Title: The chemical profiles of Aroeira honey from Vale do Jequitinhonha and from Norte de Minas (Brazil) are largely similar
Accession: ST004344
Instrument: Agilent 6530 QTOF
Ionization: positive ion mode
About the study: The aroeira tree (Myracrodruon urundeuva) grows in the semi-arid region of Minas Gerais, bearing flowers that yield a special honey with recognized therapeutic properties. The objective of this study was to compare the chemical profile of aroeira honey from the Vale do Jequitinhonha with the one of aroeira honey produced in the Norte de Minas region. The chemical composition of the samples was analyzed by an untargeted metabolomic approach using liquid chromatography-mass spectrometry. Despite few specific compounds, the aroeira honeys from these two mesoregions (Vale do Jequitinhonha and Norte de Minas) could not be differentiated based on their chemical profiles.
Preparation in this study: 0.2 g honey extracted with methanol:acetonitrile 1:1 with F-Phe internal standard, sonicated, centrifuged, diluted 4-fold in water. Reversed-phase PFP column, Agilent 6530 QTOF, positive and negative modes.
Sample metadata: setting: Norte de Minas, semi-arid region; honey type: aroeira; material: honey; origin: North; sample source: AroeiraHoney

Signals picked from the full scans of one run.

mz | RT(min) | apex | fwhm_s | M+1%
430.158 | 5.46 | 9.4e2 | 10 | -
347.096 | 5.47 | 1.1e3 | 8 | -
120.906 | 5.47 | 1.0e3 | 5 | -
353.302 | 5.47 | 9.5e2 | 8 | -
301.191 | 5.48 | 1.1e3 | 2 | -
194.081 | 5.49 | 2.1e3 | 9 | -
255.268 | 5.49 | 1.0e3 | 9 | -
265.023 | 5.49 | 1.1e3 | 20 | -
185.043 | 5.49 | 9.6e2 | 4 | -
203.084 | 5.50 | 1.1e3 | 3 | -
312.145 | 5.51 | 1.4e3 | 7 | -
405.126 | 5.51 | 1.4e3 | 9 | -
161.060 | 5.51 | 1.2e3 | 16 | -
241.159 | 5.51 | 1.1e3 | 7 | -
134.943 | 5.51 | 1.0e3 | 23 | -
124.896 | 5.52 | 1.0e3 | 5 | -
138.053 | 5.52 | 9.5e2 | 9 | -
241.944 | 5.53 | 2.2e3 | 62 | -
174.991 | 5.53 | 1.2e3 | 17 | -
102.128 | 5.54 | 2.2e3 | 49 | -
162.130 | 5.54 | 1.5e3 | 4 | -
221.093 | 5.54 | 1.5e3 | 5 | -
203.081 | 5.54 | 1.1e3 | 7 | -
122.054 | 5.55 | 1.2e3 | 10 | -
316.997 | 5.55 | 1.0e3 | 6 | -
105.034 | 5.55 | 9.9e2 | 12 | -
152.057 | 5.55 | 4.2e3 | 6 | -
365.134 | 5.55 | 1.6e3 | 7 | -
263.100 | 5.55 | 1.4e3 | 4 | -
286.130 | 5.56 | 2.0e3 | 9 | -
263.105 | 5.56 | 1.3e3 | 7 | -
126.968 | 5.56 | 1.1e3 | 13 | -
217.105 | 5.56 | 1.1e3 | 9 | -
393.302 | 5.57 | 9.8e2 | 5 | -
121.029 | 5.58 | 2.5e3 | 11 | -
234.147 | 5.58 | 1.2e3 | 6 | -
328.141 | 5.59 | 1.2e3 | 5 | -
116.069 | 5.59 | 9.6e2 | 5 | -
180.976 | 5.59 | 9.4e2 | 7 | -
329.172 | 5.60 | 1.2e3 | 24 | 36
193.930 | 5.60 | 1.1e3 | 20 | -
236.149 | 5.61 | 1.0e3 | 10 | -
162.104 | 5.62 | 3.0e3 | 5 | -
150.113 | 5.62 | 1.3e3 | 12 | -
127.075 | 5.62 | 1.1e3 | 4 | -
219.046 | 5.62 | 1.1e3 | 14 | -
103.054 | 5.63 | 2.1e3 | 3 | -
206.094 | 5.63 | 1.1e3 | 4 | -
114.951 | 5.63 | 9.7e2 | 6 | -
149.058 | 5.64 | 1.5e3 | 9 | -
167.034 | 5.64 | 9.4e2 | 19 | -
365.136 | 5.65 | 1.5e3 | 4 | -
175.920 | 5.66 | 1.3e3 | 59 | -
275.110 | 5.66 | 1.2e3 | 5 | -
441.800 | 5.66 | 1.0e3 | 3 | -
229.155 | 5.67 | 1.2e3 | 12 | -
114.066 | 5.67 | 1.2e3 | 4 | -
339.153 | 5.68 | 1.0e3 | 6 | -
243.943 | 5.69 | 1.0e3 | 7 | -
222.112 | 5.69 | 9.7e2 | 6 | -
441.803 | 5.70 | 1.4e3 | 3 | -
126.950 | 5.70 | 9.8e2 | 5 | -
146.060 | 5.71 | 3.1e3 | 6 | -
320.114 | 5.71 | 1.8e3 | 9 | -
265.026 | 5.71 | 1.4e3 | 8 | -
137.966 | 5.71 | 1.2e3 | 7 | -
149.061 | 5.72 | 1.5e3 | 8 | -
313.089 | 5.72 | 1.0e3 | 15 | -
130.065 | 5.73 | 1.1e3 | 9 | -
231.075 | 5.74 | 1.7e3 | 5 | -
279.160 | 5.74 | 1.2e3 | 27 | -
138.961 | 5.74 | 1.2e3 | 3 | -
303.148 | 5.74 | 1.0e3 | 11 | -
121.029 | 5.76 | 2.6e3 | 11 | -
122.968 | 5.76 | 1.9e3 | 23 | -
125.024 | 5.76 | 9.4e2 | 7 | -
430.158 | 5.76 | 1.8e3 | 7 | -
140.957 | 5.76 | 1.6e3 | 24 | -
270.134 | 5.77 | 2.4e3 | 5 | -
365.129 | 5.77 | 1.5e3 | 10 | -
329.172 | 5.77 | 1.4e3 | 22 | -
223.063 | 5.78 | 1.1e3 | 14 | -
216.980 | 5.78 | 1.1e3 | 8 | -
161.060 | 5.80 | 1.4e3 | 13 | -
250.165 | 5.81 | 3.3e3 | 25 | -
216.123 | 5.81 | 1.2e3 | 7 | -
265.022 | 5.82 | 9.8e2 | 4 | -
129.102 | 5.83 | 9.6e2 | 17 | -
158.997 | 5.84 | 1.0e3 | 14 | -
120.081 | 5.86 | 1.1e3 | 15 | -
545.193 | 5.87 | 1.0e3 | 4 | -
391.285 | 5.87 | 2.1e3 | 28 | -
365.107 | 5.87 | 1.8e3 | 10 | -
141.001 | 5.87 | 1.5e3 | 4 | -
152.982 | 5.87 | 1.3e3 | 14 | -
167.035 | 5.87 | 1.1e3 | 5 | -
113.061 | 5.87 | 1.1e3 | 3 | -
245.080 | 5.87 | 9.4e2 | 5 | -
124.962 | 5.89 | 1.1e3 | 6 | -
154.976 | 5.89 | 1.1e3 | 15 | -
